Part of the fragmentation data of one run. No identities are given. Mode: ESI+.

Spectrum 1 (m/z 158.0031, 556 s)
strong (>30%): 97.008 106.992 125.003
medium (5-30%): 78.997
weak (<5%): 130.008 148.019 158.003

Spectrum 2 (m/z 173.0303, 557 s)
strong (>30%): 122.019 150.014
medium (5-30%): 99.003 132.004
weak (<5%): 97.008 145.035 173.030

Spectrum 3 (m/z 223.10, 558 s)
strong (>30%): 149.024
medium (5-30%): 176.981 177.055 178.971 199.997

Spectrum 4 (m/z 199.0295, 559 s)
strong (>30%): 106.992 125.003 158.003
medium (5-30%): 97.008 176.013
weak (<5%): 78.997 130.008 148.019

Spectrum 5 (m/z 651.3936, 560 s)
strong (>30%): 214.990 271.017 651.395
medium (5-30%): 95.086 173.039 253.006 411.172
weak (<5%): 163.113 203.051 449.192

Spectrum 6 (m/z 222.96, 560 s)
strong (>30%): 149.024
medium (5-30%): 176.981 177.055 178.971 199.997 222.962

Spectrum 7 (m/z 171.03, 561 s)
strong (>30%): 97.008 120.024 130.008 148.019
medium (5-30%): 78.997
weak (<5%): 102.013

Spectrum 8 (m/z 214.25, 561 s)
strong (>30%): 214.253
medium (5-30%): 149.941 150.015 188.973 206.984 208.980
weak (<5%): 122.019 131.930 132.004 190.969

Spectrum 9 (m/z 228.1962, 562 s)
strong (>30%): 81.070 83.086 95.086 109.101 175.148 193.159
medium (5-30%): 97.101 119.086 133.101 228.197

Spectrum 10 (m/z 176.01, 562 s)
strong (>30%): 106.992 125.003
medium (5-30%): 97.008 148.019 158.003 166.029 176.014
weak (<5%): 78.997 130.008 138.034

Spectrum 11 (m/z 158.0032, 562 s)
strong (>30%): 97.008 106.992 125.002
medium (5-30%): 78.997
weak (<5%): 120.024 130.008 148.018

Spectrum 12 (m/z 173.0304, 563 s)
strong (>30%): 122.019 150.014
medium (5-30%): 99.003 132.004
weak (<5%): 97.008 145.035 173.030

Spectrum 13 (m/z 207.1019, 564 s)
strong (>30%): 189.091
medium (5-30%): 105.070 119.086 133.101 147.081 161.097 207.102
weak (<5%): 91.054 115.964 165.092

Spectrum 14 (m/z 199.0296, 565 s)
strong (>30%): 106.992 125.003 158.003
medium (5-30%): 97.008 176.013
weak (<5%): 78.997 130.008 148.019

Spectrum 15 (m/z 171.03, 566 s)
strong (>30%): 97.008 120.024 130.008 148.019
medium (5-30%): 78.997
weak (<5%): 102.013

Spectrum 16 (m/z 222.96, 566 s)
strong (>30%): 149.024
medium (5-30%): 176.981 177.055 178.971 199.997 222.961

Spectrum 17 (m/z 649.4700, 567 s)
strong (>30%): 487.288 649.465
medium (5-30%): 365.105
weak (<5%): 79.055 95.086 133.101 135.080 135.117 505.333 577.360

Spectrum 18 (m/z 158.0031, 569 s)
strong (>30%): 97.008 106.992 125.003
medium (5-30%): 78.997
weak (<5%): 120.024 130.008 148.019 158.003

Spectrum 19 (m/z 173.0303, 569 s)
strong (>30%): 122.019 150.014
medium (5-30%): 99.003 132.004 173.030
weak (<5%): 97.008 104.009 145.035

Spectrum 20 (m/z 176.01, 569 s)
strong (>30%): 106.992 125.003
medium (5-30%): 97.008 138.034 148.019 158.003 166.029 176.014
weak (<5%): 78.997 130.008

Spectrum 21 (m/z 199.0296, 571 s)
strong (>30%): 106.992 125.003 158.003
medium (5-30%): 97.008 176.014
weak (<5%): 78.997 130.008 148.019

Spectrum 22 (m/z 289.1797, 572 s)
strong (>30%): 151.076 175.076 231.138
medium (5-30%): 109.065 137.096 177.034 195.045 224.928 271.170 289.180

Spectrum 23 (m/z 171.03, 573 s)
strong (>30%): 97.008 120.024 130.008 148.019
medium (5-30%): 78.997
weak (<5%): 102.013 143.040

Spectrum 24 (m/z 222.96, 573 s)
strong (>30%): 149.024
medium (5-30%): 176.981 177.055 178.971 199.997 222.962
weak (<5%): 163.112 194.991

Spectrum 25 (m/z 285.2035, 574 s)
strong (>30%): 262.140 285.204
medium (5-30%): 229.086
weak (<5%): 95.086 97.101 125.096 237.108 244.128 257.133 275.143

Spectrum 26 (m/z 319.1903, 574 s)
strong (>30%): 95.086 107.086 259.129 277.139 287.124 301.180 319.190
medium (5-30%): 109.102 123.081 145.101

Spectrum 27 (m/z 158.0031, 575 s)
strong (>30%): 97.008 106.992 125.003
medium (5-30%): 78.997 148.019
weak (<5%): 120.024 130.008

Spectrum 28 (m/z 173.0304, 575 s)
strong (>30%): 122.019 150.014
medium (5-30%): 99.003 132.004 173.030
weak (<5%): 97.008 104.009 145.035

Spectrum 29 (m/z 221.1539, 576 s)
strong (>30%): 161.133 221.154
medium (5-30%): 119.086 133.101 151.076 174.985
weak (<5%): 85.029 105.070 179.143 203.143

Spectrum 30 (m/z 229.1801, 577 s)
strong (>30%): 95.086 123.081 137.133 141.091 155.143 197.154
medium (5-30%): 83.086 122.019 169.159 185.083

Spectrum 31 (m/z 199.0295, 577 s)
strong (>30%): 106.992 125.003 158.003
medium (5-30%): 97.008 176.013
weak (<5%): 78.997 130.008 148.019

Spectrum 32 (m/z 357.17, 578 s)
strong (>30%): 301.103 357.166
medium (5-30%): 227.030 245.040 255.098 283.093 316.063 328.947 339.230
weak (<5%): 260.000

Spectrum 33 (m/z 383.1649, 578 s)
strong (>30%): 327.102 383.167
medium (5-30%): 81.070 95.049 119.086 253.028 271.039 281.098 309.090 365.153

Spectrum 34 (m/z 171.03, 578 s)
strong (>30%): 97.008 120.024 130.008 148.019
medium (5-30%): 78.997
weak (<5%): 102.013 143.040

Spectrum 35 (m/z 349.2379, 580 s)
strong (>30%): 105.070 107.086 145.101 159.117 173.133 215.180 229.195 239.180 257.190 349.237

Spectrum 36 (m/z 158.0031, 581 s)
strong (>30%): 97.008 106.992 125.002
medium (5-30%): 78.997 148.018
weak (<5%): 120.024 130.008

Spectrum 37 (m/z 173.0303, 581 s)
strong (>30%): 122.019 150.014
medium (5-30%): 99.003 132.004 173.030
weak (<5%): 97.008 104.008 145.035

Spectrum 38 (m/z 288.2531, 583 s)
strong (>30%): 88.076 106.086
medium (5-30%): 227.201 288.253
weak (<5%): 95.086 270.243 270.279

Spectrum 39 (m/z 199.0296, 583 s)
strong (>30%): 106.992 125.003 158.003
medium (5-30%): 97.008 148.019 176.014
weak (<5%): 78.997 130.008

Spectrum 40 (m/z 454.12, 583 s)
strong (>30%): 418.140 454.117
medium (5-30%): 382.163
weak (<5%): 81.070 95.085 313.264

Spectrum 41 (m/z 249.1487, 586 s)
strong (>30%): 179.071 231.138 249.149
medium (5-30%): 113.024 121.101 175.076 184.969 189.128 203.143 213.128

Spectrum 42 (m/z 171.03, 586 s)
strong (>30%): 97.008 120.024 130.008 148.019
medium (5-30%): 78.997
weak (<5%): 102.013 143.040

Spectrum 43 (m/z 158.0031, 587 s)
strong (>30%): 97.008 106.992 125.003
medium (5-30%): 78.997 148.019
weak (<5%): 120.024 130.008

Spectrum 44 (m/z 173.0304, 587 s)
strong (>30%): 122.019 150.014
medium (5-30%): 99.003 132.004 173.030
weak (<5%): 97.008 104.008 145.035

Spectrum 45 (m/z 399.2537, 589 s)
strong (>30%): 151.076 201.128 381.243
medium (5-30%): 95.049 105.070 119.086 145.102 173.097 173.133 207.138

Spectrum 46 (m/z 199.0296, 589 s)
strong (>30%): 106.992 125.003 158.003
medium (5-30%): 97.008 148.019 176.013
weak (<5%): 78.997 130.008

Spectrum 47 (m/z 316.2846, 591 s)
strong (>30%): 88.076 255.232 316.285
medium (5-30%): 106.086

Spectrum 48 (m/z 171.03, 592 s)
strong (>30%): 97.008 120.024 130.008 148.019
medium (5-30%): 78.997
weak (<5%): 102.013

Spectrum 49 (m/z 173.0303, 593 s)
strong (>30%): 122.019 150.014
medium (5-30%): 99.003 132.003 173.030
weak (<5%): 97.008 104.008 145.035

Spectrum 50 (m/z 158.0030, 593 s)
strong (>30%): 97.008 106.992 125.002
medium (5-30%): 78.997 148.018
weak (<5%): 120.024 130.008

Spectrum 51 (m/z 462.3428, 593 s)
strong (>30%): 104.107 462.343
medium (5-30%): 132.102
weak (<5%): 86.097

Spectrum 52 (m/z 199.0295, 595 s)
strong (>30%): 106.992 125.003 158.003
medium (5-30%): 97.008 148.019 176.014
weak (<5%): 78.997 130.008

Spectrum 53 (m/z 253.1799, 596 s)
strong (>30%): 141.055 197.117
medium (5-30%): 97.029 123.044 179.107 253.180
weak (<5%): 95.049 99.044 151.112 188.973

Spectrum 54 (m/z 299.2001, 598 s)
strong (>30%): 105.070 119.086 131.086 143.086 145.101 157.101 171.117 189.128 197.133 276.155

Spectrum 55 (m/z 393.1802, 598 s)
strong (>30%): 122.019 201.976
medium (5-30%): 95.085 145.036 219.987 347.202
weak (<5%): 107.086 109.101 119.086 123.081

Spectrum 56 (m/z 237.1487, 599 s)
strong (>30%): 153.091 237.148
medium (5-30%): 107.086 121.101 135.081 159.117 173.133 191.144 209.154 219.139

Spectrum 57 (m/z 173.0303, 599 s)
strong (>30%): 122.019 150.014
medium (5-30%): 99.003 132.004 173.030
weak (<5%): 97.008 145.035

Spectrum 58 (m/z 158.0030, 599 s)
strong (>30%): 97.008 106.992 125.003
medium (5-30%): 78.997 148.019
weak (<5%): 120.024 130.008

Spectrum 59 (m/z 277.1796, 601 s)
strong (>30%): 147.044 165.055 221.117
medium (5-30%): 137.060 203.107 259.169
weak (<5%): 277.181

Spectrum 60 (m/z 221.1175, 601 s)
strong (>30%): 147.044 165.055
medium (5-30%): 203.107
weak (<5%): 119.049 174.985 221.117

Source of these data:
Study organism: Pseudonitzschia
Instrument: Q-Exactive
Study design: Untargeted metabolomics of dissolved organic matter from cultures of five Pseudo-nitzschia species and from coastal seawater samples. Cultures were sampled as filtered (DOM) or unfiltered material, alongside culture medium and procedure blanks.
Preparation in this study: Solid phase extraction (PPL) of water, eluted with methanol; reverse phase C18 LC-MS, Q Exactive, positive electrospray.
Setting: coastal seawater site
Extract: unfiltered
Material: coastal seawater dissolved organic matter
Study: Pseudonitzschia Metabolomes
MassIVE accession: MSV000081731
